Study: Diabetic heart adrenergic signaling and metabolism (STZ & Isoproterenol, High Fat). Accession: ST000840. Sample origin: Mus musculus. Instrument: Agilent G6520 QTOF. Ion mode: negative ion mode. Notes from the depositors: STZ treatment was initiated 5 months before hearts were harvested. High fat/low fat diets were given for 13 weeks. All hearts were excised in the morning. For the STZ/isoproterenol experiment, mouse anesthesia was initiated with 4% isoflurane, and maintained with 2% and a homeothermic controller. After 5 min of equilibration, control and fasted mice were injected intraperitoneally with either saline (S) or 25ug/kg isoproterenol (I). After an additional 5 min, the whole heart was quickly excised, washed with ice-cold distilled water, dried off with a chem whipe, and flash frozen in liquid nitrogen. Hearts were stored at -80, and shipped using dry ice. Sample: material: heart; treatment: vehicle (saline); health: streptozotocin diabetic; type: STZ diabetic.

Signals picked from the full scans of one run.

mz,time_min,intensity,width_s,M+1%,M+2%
239.154,4.79,2.3e4,16,16,-
203.072,4.82,1.1e4,20,17,-
188.011,4.82,1.0e4,82,-,-
282.071,4.91,5.7e3,35,-,-
840.510,4.92,5.1e4,96,-,-
842.513,4.94,2.4e4,120,-,-
339.312,4.94,1.7e4,30,28,4
125.010,4.94,1.0e4,38,-,-
293.165,4.96,1.7e4,19,19,-
841.512,4.99,2.7e4,89,-,-
790.512,5.00,7.9e3,118,57,-
364.216,5.02,5.7e3,59,23,-
299.074,5.05,5.8e3,66,-,-
311.209,5.07,9.6e3,23,20,-
284.103,5.07,5.0e3,65,-,-
215.154,5.07,5.0e3,19,17,-
935.593,5.10,5.6e4,61,56,-
867.537,5.10,1.3e4,87,-,-
148.035,5.10,1.1e4,37,12,15
283.101,5.14,4.1e4,65,-,-
472.160,5.15,9.8e3,50,-,-
864.547,5.17,7.3e4,67,51,40
213.139,5.19,9.4e3,17,15,-
937.600,5.20,1.1e4,66,-,-
843.515,5.22,1.1e4,128,-,-
171.130,5.22,9.8e3,18,14,-
112.045,5.30,8.5e3,66,-,-
420.108,5.45,1.4e4,33,19,5
1072.601,5.49,9.2e3,27,66,32
152.035,5.49,6.1e3,98,-,-
303.037,5.52,1.7e4,41,15,35
911.593,5.52,7.2e3,42,57,-
114.049,5.54,1.2e4,46,-,-
291.154,5.55,1.3e4,37,17,-
267.061,5.57,3.6e5,40,12,2
157.115,5.59,5.3e4,20,10,-
786.480,5.60,4.6e4,52,52,-
535.134,5.62,6.2e3,29,-,-
313.225,5.62,5.2e3,27,-,-
325.018,5.67,1.2e4,42,-,-
428.162,5.73,1.7e4,35,-,-
220.108,5.77,5.4e3,57,-,-
221.071,5.80,7.5e3,20,-,-
187.124,5.82,5.1e3,21,18,-
848.552,5.83,1.2e4,47,53,-
179.046,5.95,2.0e4,72,9,-
824.512,5.95,7.0e3,55,-,-
851.554,5.95,5.0e3,56,-,-
146.074,6.00,1.8e4,64,10,-
311.209,6.05,4.9e3,26,20,-
196.064,6.07,5.6e3,62,12,-
816.534,6.10,2.3e4,57,-,-
793.511,6.10,8.8e3,98,-,-
818.524,6.12,1.8e4,72,-,-
850.551,6.15,9.5e3,62,-,-
844.531,6.15,5.9e3,104,-,-
817.537,6.18,1.1e4,59,-,-
794.505,6.18,7.1e3,74,-,-
143.099,6.18,5.0e3,23,13,-
770.485,6.20,1.4e4,57,55,-
826.521,6.20,6.5e3,67,49,-
819.525,6.23,8.0e3,77,50,-
852.547,6.25,5.0e3,66,54,-
377.070,6.46,1.9e4,111,-,-
367.343,6.55,5.6e3,65,-,-
379.071,6.63,7.3e3,116,-,-
645.280,6.81,7.0e3,31,37,14
745.477,6.85,3.7e4,39,46,-
643.266,6.94,1.6e4,32,37,-
747.481,6.98,5.2e3,50,-,-
209.997,7.09,2.0e4,17,8,6
180.057,7.11,2.4e4,51,-,-
677.224,7.14,6.0e3,26,-,-
619.268,7.16,1.4e5,24,32,13
599.299,7.26,6.3e4,23,30,7
182.003,7.39,3.8e4,15,6,6
149.978,7.39,5.8e3,16,7,-
574.460,7.41,8.6e3,68,-,-
595.268,7.44,1.8e4,24,30,25
536.485,7.46,1.0e4,71,-,-
573.464,7.48,9.2e3,63,-,-
572.461,7.54,2.2e4,66,-,-
175.034,7.66,9.2e3,254,-,-
763.485,7.77,1.3e4,100,-,-
788.498,7.81,1.5e4,89,46,-
207.059,7.81,5.1e3,258,-,-
762.482,7.82,2.7e4,101,-,-
869.538,7.82,9.7e3,54,-,-
894.564,7.86,1.6e4,56,-,-
870.535,7.89,8.2e3,53,46,17
868.535,7.92,1.6e4,58,-,-
895.563,7.92,8.3e3,57,-,-
131.064,7.94,1.5e4,14,9,-
892.578,8.04,2.4e4,63,58,-
181.956,8.07,9.2e3,16,4,40
242.165,8.11,2.2e4,15,15,-
564.976,8.16,6.4e3,14,20,-
286.965,8.19,5.0e3,38,-,-
417.984,8.21,1.3e4,23,14,19
957.569,8.49,2.6e4,66,67,26
1023.987,8.57,5.1e3,12,-,-
117.049,8.64,1.3e4,12,-,-
753.050,8.64,4.9e3,35,-,-
127.000,8.65,5.5e3,40,-,-
499.033,8.67,1.4e5,39,14,-
750.057,8.67,2.1e4,37,-,-
1186.597,8.67,7.5e3,27,74,-
106.974,8.67,6.3e3,42,-,-
751.052,8.69,3.3e4,35,-,-
999.077,8.69,1.8e4,31,-,-
250.012,8.69,1.2e4,39,-,-
1061.585,8.69,5.3e3,28,68,-
874.067,8.72,9.9e4,34,25,38
624.044,8.72,4.9e4,36,-,-
1124.090,8.72,1.8e4,29,58,53
79.952,8.72,7.1e3,37,-,-
124.000,8.74,3.4e6,40,4,5
749.055,8.74,1.0e5,34,-,-
501.030,8.74,2.9e4,39,-,-
1044.987,8.74,1.1e4,37,27,15
1000.079,8.74,6.1e3,31,-,-
249.010,8.75,1.7e5,39,-,-
251.007,8.75,1.7e4,38,-,-
626.041,8.75,1.3e4,36,-,-
1001.075,8.75,8.8e3,32,26,-
752.054,8.75,7.0e3,35,-,-
878.061,8.75,6.6e3,35,22,-
625.045,8.77,9.3e3,35,-,-
1188.594,8.77,5.1e3,27,-,-
374.021,8.80,1.9e4,39,-,-
1197.588,8.84,4.9e3,35,-,-
1021.059,8.88,1.4e4,44,-,-
1146.070,8.90,8.8e3,41,48,-
1023.055,8.90,6.4e3,42,-,-
896.048,8.92,2.9e4,46,28,39
771.036,8.93,4.6e4,48,20,31
646.025,8.95,1.5e4,48,19,29
396.003,8.97,1.0e4,54,11,-
190.045,8.97,7.8e3,10,12,9
1043.040,8.98,8.1e3,18,32,-
521.014,9.00,6.4e4,53,13,20
118.044,9.00,5.4e3,41,-,-
918.029,9.02,1.3e4,16,26,39
166.009,9.03,2.7e4,10,-,-
793.018,9.03,2.4e4,14,22,32
668.006,9.05,6.5e3,15,23,30
270.992,9.07,1.8e5,26,7,10
542.995,9.07,3.7e4,15,14,20
940.008,9.07,6.7e3,12,25,43
1065.020,9.07,5.3e3,11,41,50
814.999,9.08,1.3e4,11,23,35
417.984,9.12,3.9e4,15,12,16
836.979,9.12,9.0e3,10,25,31
689.988,9.12,5.1e3,12,18,33
564.977,9.13,2.8e4,12,16,24
711.968,9.13,1.2e4,11,19,29
196.019,9.15,1.5e4,12,9,7
858.961,9.15,8.1e3,9,21,30
151.994,9.17,9.6e3,12,-,-
439.038,9.18,2.0e4,16,15,12
586.030,9.18,7.1e3,12,17,19
475.941,9.18,5.2e3,13,12,63
178.009,9.20,1.3e4,11,10,7
292.045,9.22,7.2e4,21,10,6
314.027,9.22,8.2e3,28,13,-
607.083,9.23,5.5e3,15,-,-
183.953,9.23,5.5e3,57,-,-
496.995,9.25,6.6e3,16,17,-
174.079,9.27,1.4e4,22,-,-
131.075,9.28,2.1e4,22,-,-
181.956,9.28,1.3e4,62,-,-
145.054,9.30,5.1e5,26,6,1
128.030,9.30,2.0e4,29,-,-
460.091,9.30,1.6e4,18,18,9
109.034,9.30,7.3e3,28,9,-
127.044,9.32,5.7e4,27,-,-
518.049,9.32,7.3e3,18,-,-
978.622,9.32,6.1e3,24,63,-
350.002,9.33,1.0e4,21,-,-
539.105,9.33,5.2e3,17,-,-
313.099,9.35,8.1e4,17,14,3
227.053,9.35,1.3e4,25,12,-
371.056,9.35,1.3e4,17,-,-
205.007,9.35,1.1e4,23,-,-
342.125,9.35,5.5e3,16,-,-
481.146,9.37,1.0e4,15,-,-
357.062,9.37,7.3e3,20,-,-
335.080,9.38,1.6e4,19,17,4
503.126,9.38,5.0e3,15,29,-
203.010,9.40,3.4e4,23,8,-
167.034,9.42,6.9e4,27,7,-
393.037,9.43,5.3e3,19,21,-
124.990,9.45,1.1e4,11,-,-
568.246,9.47,2.2e4,16,32,-
207.031,9.48,9.2e3,20,-,-
224.991,9.48,7.9e3,25,10,38
249.034,9.50,5.0e3,19,-,-
103.034,9.51,5.4e3,19,-,-
894.565,9.60,8.6e3,75,-,-
141.009,9.65,1.4e4,54,6,-
524.278,9.71,5.1e3,19,-,-
188.929,9.76,1.0e4,24,-,-
122.960,9.76,8.6e3,27,-,-
59.010,9.76,5.5e3,46,-,-
246.886,9.78,5.2e3,23,-,-
104.029,9.90,5.8e3,24,-,-
176.034,9.93,5.5e3,26,17,-
325.093,10.00,7.1e3,29,-,-
131.039,10.06,1.3e4,25,-,-
212.010,10.11,6.0e3,28,-,-
154.053,10.13,4.4e4,33,8,-
747.493,10.23,9.6e4,29,43,13
268.789,10.28,7.5e3,18,-,-
762.481,10.29,2.6e4,175,-,-
870.535,10.29,9.9e3,36,-,-
868.535,10.31,2.1e4,32,-,-
92.922,10.34,6.5e3,29,-,-
270.786,10.34,5.1e3,19,-,-
134.888,10.34,4.9e3,28,-,-
869.538,10.36,1.1e4,34,-,-
300.026,10.36,6.4e3,9,14,-
266.791,10.36,5.0e3,15,-,-
788.496,10.38,1.4e4,236,52,18
763.484,10.38,1.3e4,168,-,-
145.044,10.39,6.5e4,11,7,-
845.511,10.43,6.4e3,7,-,-
188.929,10.54,7.2e3,41,-,-
221.000,10.59,1.1e4,16,-,-
110.999,10.61,8.0e3,15,-,-
1009.995,10.63,2.9e4,15,26,6
171.018,10.63,6.5e3,15,-,-
223.008,10.63,5.7e3,11,-,-
146.974,10.63,5.4e3,13,-,-
148.976,10.63,5.2e3,16,-,-
187.033,10.64,1.1e6,15,7,2
186.036,10.64,2.8e5,15,-,-
115.014,10.64,8.4e4,15,4,1
922.588,10.64,7.9e3,13,59,20
108.984,10.64,6.6e3,16,-,-
89.019,10.64,5.6e3,14,-,-
114.017,10.66,2.1e4,15,-,-
201.046,10.73,2.6e4,4,9,-
200.051,10.73,5.9e3,7,-,-
189.031,10.79,1.8e4,7,-,-
122.960,10.81,7.1e3,56,-,-
965.970,10.84,5.8e3,11,27,6
316.107,10.92,7.4e3,11,17,-
244.088,10.92,6.5e3,11,12,-
445.183,10.94,2.6e4,9,23,-
276.050,10.94,1.1e4,11,11,36
254.068,10.94,9.4e3,12,12,36
437.193,10.94,8.2e3,7,-,-
444.187,10.94,6.3e3,9,-,-
218.093,10.96,5.3e5,11,9,1
146.074,10.96,3.0e4,11,9,-
322.064,10.96,2.3e4,13,17,6
549.155,10.96,9.4e3,9,29,12
226.078,10.96,9.0e3,10,12,-
240.074,10.96,8.8e3,11,15,-
88.035,10.96,8.3e3,11,-,-
452.160,10.96,7.0e3,13,37,-
438.156,10.97,8.6e3,14,26,-
321.067,10.97,6.0e3,13,-,-
309.099,11.06,4.5e4,11,14,7
243.054,11.06,8.3e3,9,-,-
128.028,11.14,6.4e4,10,6,1
150.008,11.14,6.1e3,10,9,-
173.094,11.37,1.4e4,27,-,-
103.033,11.47,5.1e3,11,-,-
217.072,11.49,1.9e4,11,-,-
147.057,11.55,6.4e3,12,11,-
108.013,11.82,8.9e3,16,7,-
172.997,11.82,4.9e3,13,-,-
151.017,11.84,1.7e5,14,7,1
225.088,11.84,1.0e4,18,15,-
135.022,12.18,6.7e4,10,5,2
279.040,12.18,8.1e3,7,18,7
245.031,12.40,1.4e4,10,7,9
59.010,12.45,8.2e3,117,-,-
746.486,12.50,5.6e3,187,-,-
286.047,12.53,5.9e4,10,11,7
166.008,12.53,1.7e4,10,8,8
179.046,12.53,5.9e3,13,-,-
359.977,12.53,4.9e3,10,-,-
145.089,12.55,8.7e3,32,-,-
195.040,12.58,5.3e3,13,-,-
220.876,12.95,1.0e4,111,-,-
236.849,13.05,1.1e4,92,-,-
154.910,13.18,5.1e3,94,-,-
324.079,13.33,5.5e3,11,17,-
167.012,13.78,1.6e4,10,9,-
169.977,13.93,3.8e4,10,5,9
340.965,13.93,8.9e3,8,-,-
378.922,13.93,8.1e3,7,-,-
324.991,13.93,6.7e3,8,13,13
154.003,13.94,1.8e4,10,-,-
362.947,13.94,9.4e3,8,12,17
71.009,13.94,5.1e3,10,-,-
132.022,13.96,3.0e5,10,5,1
303.010,13.96,3.9e4,7,10,9
287.036,13.96,1.9e4,7,11,3
114.997,13.96,1.9e4,10,6,-
114.013,13.96,9.1e3,10,-,-
88.035,13.96,5.2e3,10,6,-
376.961,13.99,7.5e3,9,14,-
317.025,14.01,3.2e4,8,12,9
301.051,14.01,1.5e4,8,10,-
354.981,14.01,1.2e4,7,10,16
339.007,14.01,7.6e3,8,14,-
146.038,14.07,4.9e5,10,6,1
128.028,14.07,6.4e4,10,7,1
102.050,14.07,5.9e4,10,8,1
331.041,14.07,5.1e4,8,12,10
168.018,14.07,2.2e4,13,6,-
368.995,14.07,2.0e4,8,13,16
315.067,14.07,2.0e4,8,15,-
353.022,14.07,1.5e4,8,13,-
390.977,14.07,1.4e4,9,13,-
375.003,14.07,5.0e3,9,17,-
183.992,14.09,5.0e4,12,6,9
406.950,14.09,1.1e4,9,13,29
236.850,14.24,5.9e3,45,-,-
220.876,14.34,6.1e3,72,-,-
428.009,14.37,5.5e3,10,16,-
577.988,14.41,1.4e4,10,18,12
662.077,14.41,7.2e3,11,26,-
562.015,14.41,5.9e3,10,25,-
540.034,14.42,6.5e4,10,19,5
239.022,15.05,7.6e3,11,-,-
289.102,15.33,5.2e3,11,-,-
445.035,15.38,1.7e4,12,13,5
387.101,15.40,4.9e3,10,-,-
168.033,15.60,5.7e3,20,-,-
306.062,15.65,4.4e4,29,15,7
140.003,16.20,1.0e4,13,12,-
286.898,18.05,7.8e3,115,-,-
425.063,18.19,8.7e3,13,19,12
252.042,18.20,9.1e3,10,-,-
154.938,18.30,6.2e3,254,-,-
232.913,18.39,2.0e4,131,-,-
318.062,18.39,1.6e4,21,19,8
208.923,18.45,5.5e3,123,-,-
224.012,18.55,3.4e4,8,8,5
124.000,18.55,1.2e4,10,4,5
188.046,18.65,6.0e3,8,-,-
218.055,18.68,5.2e3,7,-,-
613.116,18.70,5.7e3,10,32,9
203.046,18.73,7.0e3,8,-,-
130.043,18.75,1.2e4,9,7,-
174.031,18.77,5.6e4,9,-,-
606.051,18.82,2.0e4,11,23,7
129.011,18.88,8.4e3,7,-,-
82.061,18.88,6.3e3,7,-,-
399.082,18.88,6.1e3,10,21,9
147.021,18.90,2.5e4,7,6,-
117.011,18.97,1.1e4,8,5,-
187.087,18.97,6.4e3,8,14,-
119.021,19.00,7.5e3,13,-,-
135.021,19.02,1.8e4,12,-,-
71.009,19.02,1.4e4,16,4,-
137.019,19.02,1.4e4,16,-,-
308.978,19.02,5.6e3,10,16,-
133.006,19.03,1.8e5,16,5,-
275.008,19.03,5.3e4,10,10,4
236.976,19.03,1.1e4,23,13,-
279.021,19.03,8.0e3,10,7,-
114.996,19.05,6.4e4,16,5,-
274.012,19.05,1.3e4,10,-,-
572.056,19.07,5.7e3,14,21,9
314.951,19.08,7.7e3,24,-,-
560.058,19.25,2.4e4,11,21,6
96.963,19.33,2.0e4,9,-,-
138.971,19.33,1.3e4,10,4,-
231.013,19.33,5.8e3,11,-,-
229.000,19.35,8.3e4,10,6,-
459.011,19.35,1.8e4,7,14,-
384.950,19.36,1.1e4,10,19,-
270.954,19.36,7.5e3,9,12,-
306.975,19.36,6.2e3,10,13,-
401.008,19.38,2.2e4,8,8,-
170.996,19.43,1.0e5,10,3,5
343.004,19.43,1.7e4,8,8,-
212.951,19.43,6.2e3,11,13,13
248.971,19.43,5.9e3,12,-,-
326.946,19.46,1.9e4,11,17,12
784.120,19.48,3.6e4,13,35,9
357.073,19.50,8.7e3,31,-,-
265.029,19.51,1.6e4,10,-,-
289.019,19.55,9.1e3,11,-,-
259.009,19.56,1.8e4,13,10,-
210.990,19.58,6.7e3,9,9,-
382.084,19.63,8.1e4,11,17,3
266.927,19.66,6.5e3,8,-,-
309.087,19.66,5.2e3,12,16,15
664.092,19.68,5.4e3,10,25,-
322.030,19.70,6.8e3,11,-,-
709.086,19.73,7.7e3,8,30,23
304.047,19.76,5.5e3,10,-,-
611.122,19.78,2.0e5,12,25,13
323.014,19.78,2.9e4,10,13,6
